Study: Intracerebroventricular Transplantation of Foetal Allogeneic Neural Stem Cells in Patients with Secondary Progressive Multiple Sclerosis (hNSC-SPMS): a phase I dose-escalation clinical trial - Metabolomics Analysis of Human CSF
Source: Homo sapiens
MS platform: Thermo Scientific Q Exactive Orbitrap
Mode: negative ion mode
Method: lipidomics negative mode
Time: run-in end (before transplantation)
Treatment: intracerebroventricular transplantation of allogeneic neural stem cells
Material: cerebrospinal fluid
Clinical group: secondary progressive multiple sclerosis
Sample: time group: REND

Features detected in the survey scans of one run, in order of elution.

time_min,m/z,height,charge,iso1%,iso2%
0.06,133.0760,7.9e3,-,-,-
0.07,211.1336,9.1e3,-,-,-
0.07,169.0862,8.7e3,-,-,-
0.07,276.1719,9.9e3,-,-,-
0.07,320.1981,9.3e3,-,-,-
0.08,252.1719,8.3e3,-,-,-
0.08,237.9927,7.9e3,-,-,-
0.08,229.1444,7.0e3,-,-,-
0.09,184.0095,8.4e3,-,-,-
0.09,175.1332,7.9e3,-,-,-
0.09,277.1309,7.6e3,-,-,-
0.09,201.1240,9.1e3,-,-,-
0.09,256.1302,7.9e3,-,-,-
0.10,276.1357,1.0e4,-,-,-
0.10,212.0933,9.7e3,-,-,-
0.10,180.8551,9.4e3,-,-,-
0.10,255.1253,8.7e3,-,-,-
0.10,509.1189,8.6e3,-,-,-
0.10,319.1778,8.0e3,-,-,-
0.10,194.9812,7.9e3,-,-,-
0.10,269.8613,7.7e3,-,-,-
0.10,244.1555,7.6e3,-,-,-
0.11,344.9996,8.6e3,-,-,-
0.11,230.0934,8.1e3,-,-,-
0.11,270.8602,6.9e3,-,-,-
0.11,671.0997,9.7e3,-,-,-
0.11,246.1356,7.9e3,-,-,-
0.11,232.1553,7.4e3,-,-,-
0.11,324.1933,7.1e3,-,-,-
0.12,225.1355,7.8e3,-,-,-
0.13,282.1826,8.3e3,-,-,-
0.13,237.1438,7.2e3,-,-,-
0.13,194.1181,6.7e3,-,-,-
0.13,172.0619,9.1e3,-,-,-
0.13,316.1781,7.2e3,-,-,-
0.13,175.0506,7.2e3,-,-,-
0.14,263.1404,9.1e3,-,-,-
0.14,524.1354,8.7e3,-,-,-
0.14,214.1891,8.5e3,-,-,-
0.14,229.1190,8.1e3,-,-,-
0.19,1034.2463,1.1e5,-,-,-
0.19,462.6456,1.0e5,-,-,-
0.19,634.5249,8.7e4,-,-,-
0.23,424.9860,9.6e4,-,-,-
0.25,772.6876,1.2e5,-,-,-
0.25,412.7574,1.1e5,-,-,-
0.25,286.7724,1.1e5,-,-,-
0.25,262.9007,1.1e5,-,-,-
0.25,282.7782,1.1e5,-,-,-
0.25,608.5977,1.1e5,-,-,-
0.25,288.9424,1.1e5,-,-,-
0.25,632.6426,1.1e5,-,-,-
0.25,204.9412,1.0e5,-,-,-
0.25,278.8300,1.0e5,-,-,-
0.25,576.6805,1.0e5,-,-,-
0.25,714.6460,1.0e5,-,-,-
0.25,724.5986,9.6e4,-,-,-
0.25,506.7143,9.4e4,-,-,-
0.25,452.9487,9.3e4,-,-,-
0.25,570.6890,9.3e4,-,-,-
0.25,460.8480,8.7e4,-,-,-
0.25,572.1126,8.3e4,-,-,-
0.25,645.1314,8.3e4,-,-,-
0.25,367.0270,7.7e4,-,-,-
0.28,630.6458,1.2e5,-,-,-
0.28,412.8444,1.1e5,-,-,-
0.28,666.5566,1.1e5,-,-,-
0.28,554.7179,1.1e5,-,-,-
0.28,406.9253,1.1e5,-,-,-
0.28,656.6872,1.0e5,-,-,-
0.28,740.7726,1.0e5,-,-,-
0.28,450.7532,9.8e4,-,-,-
0.28,556.9994,9.8e4,-,-,-
0.28,636.7208,9.0e4,-,-,-
0.28,488.9282,8.6e4,-,-,-
0.28,390.7972,8.5e4,-,-,-
0.28,243.0622,7.8e4,-,-,-
0.28,308.7939,7.5e4,-,-,-
0.30,540.7691,1.2e5,-,-,-
0.30,588.9419,1.0e5,-,-,-
0.30,588.8584,9.8e4,-,-,-
0.30,578.7635,7.6e4,-,-,-
0.32,542.8519,1.2e5,-,-,-
0.32,256.8512,1.1e5,-,-,-
0.32,544.8505,1.1e5,-,-,-
0.32,806.8306,1.0e5,-,-,-
0.32,600.9214,1.0e5,-,-,-
0.32,391.0719,9.9e4,-,-,-
0.32,648.9844,9.8e4,-,-,-
0.32,309.0687,9.6e4,-,-,-
0.32,449.0305,8.6e4,-,-,-
0.34,460.9591,1.2e5,-,-,-
0.34,378.9561,1.1e5,-,-,-
0.34,282.8928,1.1e5,-,-,-
0.34,650.8982,1.0e5,-,-,-
0.34,568.9782,1.0e5,-,-,-
0.34,774.9953,9.5e4,-,-,-
0.34,594.9758,9.3e4,-,-,-
0.34,413.0533,8.3e4,-,-,-
0.34,331.0505,6.7e4,-,-,-
0.36,320.9972,1.2e5,-,-,-
0.36,566.9232,1.1e5,-,-,-
0.36,568.8951,1.0e5,-,-,-
0.36,985.0093,1.0e5,-,-,-
0.36,820.9211,9.9e4,-,-,-
0.36,592.9396,9.4e4,-,-,-
0.36,442.9929,9.1e4,-,-,-
0.36,902.9247,9.1e4,-,-,-
0.36,738.9180,8.9e4,-,-,-
0.36,524.9960,8.9e4,-,-,-
0.36,624.8823,8.4e4,-,-,-
0.36,700.9409,8.3e4,-,-,-
0.36,701.0238,8.1e4,-,-,-
0.36,754.9775,7.4e4,-,-,-
0.36,198.8918,7.4e4,-,-,-
0.36,812.9386,7.1e4,-,-,-
0.36,860.9975,6.7e4,-,-,-
0.36,224.9335,6.6e4,-,-,-
0.36,926.9687,6.4e4,-,-,-
0.38,344.9327,1.2e5,-,-,-
0.38,560.9782,1.2e5,-,-,-
0.38,680.9587,1.1e5,-,-,-
0.38,730.9310,1.1e5,-,-,-
0.38,478.9750,1.0e5,-,-,-
0.38,508.9650,9.9e4,-,-,-
0.38,536.9340,9.2e4,-,-,-
0.38,762.9618,9.1e4,-,-,-
0.38,262.9294,8.2e4,-,-,-
0.38,413.0037,8.0e4,-,-,-
0.38,372.9275,7.9e4,-,-,-
0.38,724.9850,7.1e4,-,-,-
0.38,360.9900,6.9e4,-,-,-
0.38,516.9518,6.3e4,-,-,-
0.38,454.9309,5.5e4,-,-,-
0.40,331.0002,1.1e5,-,-,-
0.40,227.1011,8.8e4,-,-,-
0.40,495.0079,7.0e4,-,-,-
0.40,176.0822,6.8e4,-,-,-
0.40,204.9701,6.8e4,-,-,-
0.40,192.1137,5.2e4,-,-,-
0.40,165.0660,4.6e4,-,-,-
0.40,208.1086,4.5e4,-,-,-
0.40,249.0232,3.8e4,-,-,-
0.40,162.0664,3.7e4,-,-,-
0.41,227.0410,1.2e5,-,-,-
0.41,447.0350,1.1e5,1,26,-
0.41,255.1075,5.3e4,-,-,-
0.41,204.1138,5.0e4,-,-,-
0.41,202.0980,4.9e4,-,-,-
0.41,301.0058,3.1e4,-,-,-
0.41,250.1197,2.7e4,-,-,-
0.42,314.9690,8.3e4,-,-,-
0.42,145.0972,6.2e4,-,-,-
0.42,232.9654,4.6e4,-,-,-
0.42,381.0095,4.5e4,-,-,-
0.42,552.9999,4.0e4,-,-,-
0.42,282.9581,3.5e4,-,-,-
0.42,239.1400,3.1e4,-,-,-
0.42,196.1085,3.0e4,-,-,-
0.42,263.0954,2.9e4,-,-,-
0.42,246.1248,2.9e4,-,-,-
0.42,219.1248,2.7e4,-,-,-
0.42,266.1513,2.4e4,-,-,-
0.42,227.0041,2.3e4,-,-,-
0.42,259.1205,2.1e4,-,-,-
0.42,391.1079,2.0e4,-,-,-
0.42,365.0318,1.2e5,1,21,-
0.42,149.0710,8.4e4,-,-,-
0.42,190.0978,7.9e4,-,-,-
0.42,207.1134,5.8e4,-,-,-
0.42,229.1093,3.6e4,-,-,-
0.42,231.1249,3.6e4,-,-,-
0.42,182.0928,3.4e4,-,-,-
0.42,231.0903,2.5e4,-,-,-
0.42,258.9841,1.8e4,-,-,-
0.43,164.0821,9.7e4,-,-,-
0.43,173.1036,5.8e4,-,-,-
0.43,217.1091,4.4e4,-,-,-
0.43,206.0930,4.2e4,-,-,-
0.43,203.0933,4.1e4,-,-,-
0.43,463.0124,4.0e4,-,-,-
0.43,284.0303,2.8e4,-,-,-
0.43,285.0263,2.8e4,-,-,-
0.43,259.0828,2.1e4,-,-,-
0.43,156.0558,1.9e4,-,-,-
0.43,278.1512,1.9e4,-,-,-
0.43,131.0814,1.8e4,-,-,-
0.43,147.0667,1.6e4,-,-,-
0.44,299.0065,7.0e4,-,-,-
0.44,191.0932,3.5e4,-,-,-
0.44,300.0256,2.3e4,-,-,-
0.44,233.1043,1.8e4,-,-,-
0.45,262.0977,2.9e4,-,-,-
0.45,192.0772,2.9e4,-,-,-
0.45,159.0668,2.4e4,-,-,-
0.45,157.0511,2.0e4,-,-,-
0.45,258.1359,1.2e4,-,-,-
0.45,146.0713,3.0e4,-,-,-
0.46,192.9580,1.9e4,-,-,-
0.46,270.0788,1.3e4,-,-,-
0.47,145.0510,1.7e4,-,-,-
0.47,265.1560,1.6e4,-,-,-
0.47,262.1200,1.4e4,-,-,-
0.47,219.0885,1.3e4,-,-,-
0.47,256.1203,1.1e4,-,-,-
0.48,176.9801,3.0e4,-,-,-
0.48,292.1671,1.4e4,-,-,-
0.49,215.0933,2.6e4,-,-,-
0.49,321.1197,2.5e4,-,-,-
0.49,165.0772,1.0e4,-,-,-
0.50,177.0662,2.1e4,-,-,-
0.50,151.0125,1.4e4,-,-,-
0.50,296.1617,1.3e4,-,-,-
0.50,156.1021,1.1e4,-,-,-
0.50,276.1356,1.0e4,-,-,-
0.50,214.0981,2.0e4,-,-,-
0.50,168.0364,1.5e4,-,-,-
0.51,286.9342,1.2e4,-,-,-
0.51,270.1360,1.1e4,-,-,-
0.52,225.0616,8.8e4,-,-,-
0.52,150.9878,5.9e4,-,-,-
0.52,209.0667,4.5e4,-,-,-
0.52,326.9263,2.3e4,-,-,-
0.52,213.1241,2.1e4,-,-,-
0.52,247.0313,2.0e4,-,-,-
0.52,324.9255,1.7e4,-,-,-
0.52,247.0440,1.3e4,-,-,-
0.52,308.9305,1.3e4,-,-,-
0.52,307.9317,1.2e4,-,-,-
0.52,201.9404,1.0e4,-,-,-
0.53,152.9671,1.9e4,-,-,-
0.53,320.9274,1.4e4,-,-,-
0.53,226.0287,1.1e4,-,-,-
0.53,258.1249,1.0e4,-,-,-
0.53,522.0833,9.8e3,-,-,-
0.54,226.0613,2.5e4,-,-,-
0.54,243.0357,2.4e4,-,-,-
0.54,310.9313,1.5e4,-,-,-
0.54,276.9918,1.4e4,-,-,-
0.54,323.9266,1.3e4,-,-,-
0.54,242.0378,2.8e4,-,-,-
0.54,154.0975,2.7e4,-,-,-
0.54,143.9904,1.5e4,-,-,-
0.54,169.0399,1.4e4,-,-,-
0.54,151.0603,1.1e4,-,-,-
0.54,294.1463,1.1e4,-,-,-
0.54,209.1041,1.0e4,-,-,-
0.54,325.9266,9.9e3,-,-,-
0.55,165.0854,1.1e4,-,-,-
0.55,259.0828,1.0e4,-,-,-
0.55,142.0499,8.9e3,-,-,-
0.55,186.0666,8.1e3,-,-,-
0.56,282.9951,1.1e4,-,-,-
0.56,129.0545,9.3e3,-,-,-
0.56,183.1020,9.0e3,-,-,-
0.57,351.0163,1.6e4,-,-,-
0.57,433.0192,1.5e4,-,-,-
0.57,133.0508,9.1e3,-,-,-
0.57,236.1041,2.2e4,-,-,-
0.57,218.0932,2.0e4,-,-,-
0.57,241.1193,1.6e4,-,-,-
0.57,279.1465,1.3e4,-,-,-
0.57,192.1024,1.2e4,-,-,-
0.57,227.0935,1.1e4,-,-,-
0.57,159.9747,9.2e3,-,-,-
0.57,242.0560,8.6e3,-,-,-
0.58,214.1084,9.0e3,-,-,-
0.59,524.1351,8.3e3,-,-,-
0.60,293.1623,9.8e3,-,-,-
0.60,228.1140,8.1e3,-,-,-
0.60,263.1404,9.8e3,-,-,-
0.60,282.1462,9.4e3,-,-,-
0.60,156.0769,8.0e3,-,-,-
0.61,281.1510,1.1e4,-,-,-
0.61,217.0980,9.4e3,-,-,-
0.61,191.1013,8.4e3,-,-,-
0.62,159.0555,1.4e4,-,-,-
0.62,509.1188,8.9e3,-,-,-
0.62,165.0773,8.4e3,-,-,-
0.63,230.1044,1.4e4,-,-,-
0.63,298.1774,1.1e4,-,-,-
0.63,194.1293,9.6e3,-,-,-
0.63,282.1825,9.6e3,-,-,-
0.63,161.0823,9.6e3,-,-,-
0.63,372.0664,8.2e3,-,-,-
0.63,303.1830,8.0e3,-,-,-
0.64,204.9399,1.5e4,-,-,-
0.64,191.1283,1.0e4,-,-,-
0.64,187.0975,9.8e3,-,-,-
0.64,257.1406,8.8e3,-,-,-
0.64,256.1303,8.2e3,-,-,-
0.64,134.0600,8.1e3,-,-,-
0.64,274.1313,8.4e3,-,-,-
0.65,182.1179,1.1e4,-,-,-
0.65,246.1355,7.7e3,-,-,-
0.65,159.1017,6.6e3,-,-,-
0.66,259.0828,1.1e4,-,-,-
0.66,194.1181,9.1e3,-,-,-
0.67,166.9742,8.6e3,-,-,-
0.67,225.1857,8.1e3,-,-,-
0.67,161.8932,5.1e4,-,-,-
0.67,291.1466,1.0e4,-,-,-
0.67,238.8917,8.9e3,-,-,-
0.67,308.1982,8.8e3,-,-,-
0.68,198.9413,1.0e4,-,-,-
0.68,271.1666,9.9e3,-,-,-
0.68,210.0880,9.3e3,-,-,-
0.69,209.1040,9.8e3,-,-,-
0.69,201.1239,9.5e3,-,-,-
0.69,242.1045,9.3e3,-,-,-
0.70,184.1165,9.3e3,-,-,-
0.70,447.0826,8.9e3,-,-,-
0.70,324.1931,8.5e3,-,-,-
0.70,242.1509,7.2e3,-,-,-
0.70,238.1559,1.9e4,-,-,-
0.70,746.1382,1.0e4,-,-,-
0.70,230.1299,9.5e3,-,-,-
0.70,229.1191,9.3e3,-,-,-
0.70,218.1044,8.9e3,-,-,-
0.70,182.1009,8.4e3,-,-,-
0.70,319.1777,8.1e3,-,-,-
0.71,137.0709,1.0e5,-,-,-
0.71,161.0711,3.3e4,-,-,-
0.71,290.1515,1.1e4,-,-,-
0.71,191.1013,1.0e4,-,-,-
0.71,187.0618,9.3e3,-,-,-
0.71,163.0504,8.7e3,-,-,-
0.71,208.0975,7.8e3,-,-,-
0.72,160.0871,1.1e4,-,-,-
0.72,671.0995,8.6e3,-,-,-
0.72,222.0883,1.1e4,-,-,-
0.72,210.0880,9.4e3,-,-,-
0.72,177.0855,8.6e3,-,-,-
0.73,240.1354,1.6e4,-,-,-
0.73,337.2363,8.3e3,-,-,-
0.74,203.9042,1.3e4,-,-,-
0.75,264.9521,2.6e4,-,-,-
0.75,232.1553,8.2e3,-,-,-
0.75,133.0508,7.8e3,-,-,-
0.75,156.8939,7.5e4,-,-,-
0.75,138.0662,1.4e4,-,-,-
0.75,204.0774,1.4e4,-,-,-
0.75,247.1452,1.0e4,-,-,-
0.75,271.2282,9.3e3,-,-,-
0.75,320.1982,8.9e3,-,-,-
0.75,212.0931,8.2e3,-,-,-
0.75,290.1624,7.9e3,-,-,-
0.75,271.1203,7.6e3,-,-,-
0.75,206.9421,7.5e3,-,-,-
0.76,509.1188,8.9e3,-,-,-
0.76,150.0743,8.2e3,-,-,-
0.76,244.1555,7.5e3,-,-,-
0.76,230.0934,7.1e3,-,-,-
0.77,159.8929,8.9e4,-,-,-
0.77,209.0929,2.2e4,-,-,-
0.77,151.0696,1.0e4,-,-,-
0.77,256.1304,6.4e3,-,-,-
0.77,125.0708,3.1e4,-,-,-
0.78,160.8918,8.7e4,-,-,-
0.78,228.1141,1.1e4,-,-,-
0.79,164.8946,5.1e4,-,-,-
0.79,254.8650,1.1e4,-,-,-
0.79,194.8827,9.8e3,-,-,-
0.79,274.1313,8.0e3,-,-,-
0.79,265.1309,9.2e3,-,-,-
0.79,230.1299,8.8e3,-,-,-
0.79,372.0661,8.0e3,-,-,-
0.80,257.1508,1.5e4,-,-,-
0.80,128.0341,7.7e3,-,-,-
0.80,214.1890,7.5e3,-,-,-
0.80,226.1560,7.5e3,-,-,-
0.81,221.0929,9.5e3,-,-,-
0.81,314.1627,8.9e3,-,-,-
0.81,226.1085,7.9e3,-,-,-
0.81,133.0396,2.1e4,-,-,-
0.81,231.1137,9.5e3,-,-,-
0.81,129.0545,9.4e3,-,-,-
0.81,226.0288,8.9e3,-,-,-
0.81,215.1399,8.3e3,-,-,-
0.81,199.0977,7.8e3,-,-,-
0.81,182.1009,7.1e3,-,-,-
0.82,127.0865,3.9e4,-,-,-
0.82,254.1511,1.4e4,-,-,-
0.82,170.0716,9.2e3,-,-,-
0.82,146.0350,8.3e3,-,-,-
0.82,257.1406,8.2e3,-,-,-
0.82,206.9421,7.8e3,-,-,-
0.82,175.0505,6.8e3,-,-,-
0.83,236.1401,6.4e4,1,14,-
0.83,270.1360,1.0e4,-,-,-
0.83,198.0772,9.1e3,-,-,-
0.83,213.0778,8.5e3,-,-,-
0.83,190.0616,7.8e3,-,-,-
0.83,327.1930,7.6e3,-,-,-
0.84,198.9049,1.8e4,-,-,-
0.84,146.0237,9.8e3,-,-,-
0.84,186.0666,9.6e3,-,-,-
0.84,133.0508,9.0e3,-,-,-
0.84,200.0929,9.0e3,-,-,-
0.84,466.1111,8.4e3,-,-,-
